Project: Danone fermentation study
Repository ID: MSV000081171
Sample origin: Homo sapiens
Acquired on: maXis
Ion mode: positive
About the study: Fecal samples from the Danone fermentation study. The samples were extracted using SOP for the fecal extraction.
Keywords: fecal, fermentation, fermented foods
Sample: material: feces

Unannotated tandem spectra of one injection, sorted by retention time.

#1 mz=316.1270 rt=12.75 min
149.0586, 1000 | 150.0627, 136 | 105.0335, 103 | 151.0667, 24

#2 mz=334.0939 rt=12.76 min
149.0590, 1000 | 150.0604, 124 | 106.0351, 25 | 105.0346, 20 | 151.0627, 18 | 309.0817, 17 | 272.9080, 12 | 298.8933, 12 | 150.9864, 11 | 290.8909, 11

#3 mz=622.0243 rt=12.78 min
622.0240, 1000 | 540.0098, 179 | 321.8738, 142 | 337.0990, 135 | 351.9633, 115 | 393.9665, 105 | 469.8905, 101 | 526.9069, 98 | 500.0113, 95 | 562.1345, 95 | 575.6637, 95 | 224.9879, 91 | 542.9376, 91 | 547.9229, 91 | 179.0000, 88 | 286.9285, 88 | 287.9335, 88 | 338.8033, 84 | 477.9655, 84 | 245.9355, 81 | 331.2158, 81 | 601.8951, 81

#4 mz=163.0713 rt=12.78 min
163.0735, 1000 | 105.0327, 804 | 119.9746, 136 | 118.9423, 66 | 77.0380, 49

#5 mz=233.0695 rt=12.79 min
209.0642, 1000 | 105.0326, 946 | 106.0583, 346 | 192.9782, 293 | 178.9426, 260 | 172.9496, 220 | 113.9647, 193 | 179.0030, 180 | 220.9234, 167 | 219.0306, 147 | 186.1169, 133 | 211.9414, 133 | 167.9561, 127 | 208.8789, 127 | 213.0936, 127 | 153.9967, 120 | 201.8696, 120 | 209.9482, 113

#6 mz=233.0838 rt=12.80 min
105.0326, 1000 | 197.0099, 254 | 164.9861, 222 | 215.0200, 211 | 144.9561, 168 | 106.0343, 146 | 117.0003, 135 | 191.9611, 135 | 210.8918, 135 | 83.0812, 130 | 165.0398, 124 | 168.9662, 124 | 217.1021, 124 | 131.0001, 119 | 209.9545, 119 | 218.0667, 119 | 220.0320, 119 | 132.9585, 97 | 183.0031, 97 | 154.9898, 87 | 229.0329, 87

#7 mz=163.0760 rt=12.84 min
163.0744, 1000 | 105.0326, 769 | 105.1184, 109 | 127.9790, 70 | 100.9893, 57 | 98.9821, 52

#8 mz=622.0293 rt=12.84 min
622.0298, 1000 | 413.9756, 107 | 289.9446, 104 | 618.4525, 79 | 536.7675, 72 | 579.6813, 72 | 556.0051, 70 | 327.0508, 67 | 599.4872, 67 | 354.8665, 65 | 389.3895, 65 | 538.0353, 63 | 542.8826, 63 | 565.8656, 63 | 330.8012, 60 | 495.9822, 60 | 209.9831, 58 | 291.1299, 58 | 265.9356, 53 | 465.0607, 53 | 582.7689, 53 | 212.9120, 51

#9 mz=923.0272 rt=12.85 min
789.9885, 1000 | 677.9782, 667 | 565.9600, 299 | 247.9315, 246 | 321.9265, 144 | 790.9980, 131 | 319.9306, 130 | 453.9446, 121 | 229.9199, 107 | 678.9738, 105 | 657.9685, 102 | 250.9128, 101 | 545.9597, 101 | 245.9378, 98 | 341.9316, 98 | 339.9445, 96 | 563.9617, 96 | 543.9608, 73 | 433.9426, 66 | 248.9143, 65 | 299.9308, 65 | 185.9477, 64

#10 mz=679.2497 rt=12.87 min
365.1376, 1000 | 337.1047, 542 | 366.1380, 205 | 552.4483, 50 | 367.1380, 44 | 288.8906, 44 | 268.0543, 39 | 365.0734, 29 | 190.9822, 28 | 105.0328, 25 | 349.9146, 23 | 521.2964, 22 | 366.0975, 21 | 638.4806, 21 | 311.9399, 20 | 338.8820, 20 | 467.1760, 20 | 485.0709, 20 | 496.8292, 20 | 571.3553, 20 | 340.8224, 19 | 582.9755, 19

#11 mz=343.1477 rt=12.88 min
163.0744, 1000 | 105.0318, 200 | 164.0768, 127 | 106.0355, 70 | 239.0128, 42 | 117.0765, 32 | 122.1565, 30 | 162.8151, 28 | 104.9012, 24 | 264.0268, 24 | 303.0156, 24 | 121.0986, 23 | 252.9155, 23 | 156.9842, 22 | 291.8936, 22 | 265.9668, 20 | 301.1391, 20 | 91.0504, 19 | 105.0698, 19 | 197.0070, 18 | 267.0251, 18 | 341.1019, 17

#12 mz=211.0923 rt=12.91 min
149.0577, 1000 | 105.0315, 225 | 150.0637, 115 | 196.9917, 45 | 143.9889, 44 | 160.9893, 35 | 117.9691, 32 | 153.0925, 29 | 193.0595, 29 | 107.0713, 28 | 205.9440, 28 | 106.0356, 24 | 170.9142, 22 | 95.0497, 21

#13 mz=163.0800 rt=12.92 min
105.0324, 1000 | 139.9825, 115 | 116.9668, 67 | 90.9428, 64 | 95.0490, 53

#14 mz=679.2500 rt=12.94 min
365.1359, 1000 | 337.1033, 299 | 366.1370, 214 | 367.1396, 87 | 365.0832, 54 | 338.1121, 53 | 337.0074, 31 | 159.8886, 30 | 551.7316, 30 | 652.6264, 30 | 332.6902, 28 | 447.8708, 26 | 467.0135, 26 | 638.0292, 26 | 467.8338, 25 | 438.7166, 24 | 614.5950, 24 | 370.7966, 23 | 398.2578, 23 | 576.7042, 20 | 405.0226, 19 | 413.9806, 19

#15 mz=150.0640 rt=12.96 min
150.0618, 1000 | 105.0325, 879 | 122.0174, 232 | 108.9861, 169 | 90.9497, 159 | 132.0066, 130 | 131.9501, 121 | 123.9611, 101 | 140.9525, 97 | 118.9954, 87 | 106.0346, 77

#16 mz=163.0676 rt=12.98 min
105.0317, 1000 | 121.9773, 160 | 113.9536, 113 | 160.9831, 102

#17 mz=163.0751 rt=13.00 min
163.0764, 1000 | 105.0316, 971 | 84.9517, 86 | 105.0093, 71 | 150.8704, 65 | 150.9655, 59 | 151.9856, 53

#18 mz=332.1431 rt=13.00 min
149.0585, 1000 | 150.0612, 114 | 105.0325, 103 | 151.0683, 18 | 105.0614, 17 | 302.1851, 15 | 282.0785, 12 | 148.8843, 12 | 197.0099, 12 | 260.8763, 12 | 85.1019, 11 | 232.9345, 11 | 262.9590, 11 | 308.9399, 10 | 311.0730, 10

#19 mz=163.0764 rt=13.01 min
163.0744, 1000 | 105.0338, 796 | 119.0478, 71 | 115.9499, 68 | 90.9505, 62 | 139.9694, 62 | 145.0075, 62

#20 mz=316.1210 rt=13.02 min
149.0589, 1000 | 150.0621, 133 | 105.0316, 111 | 213.0094, 11 | 259.0833, 11 | 314.3043, 10
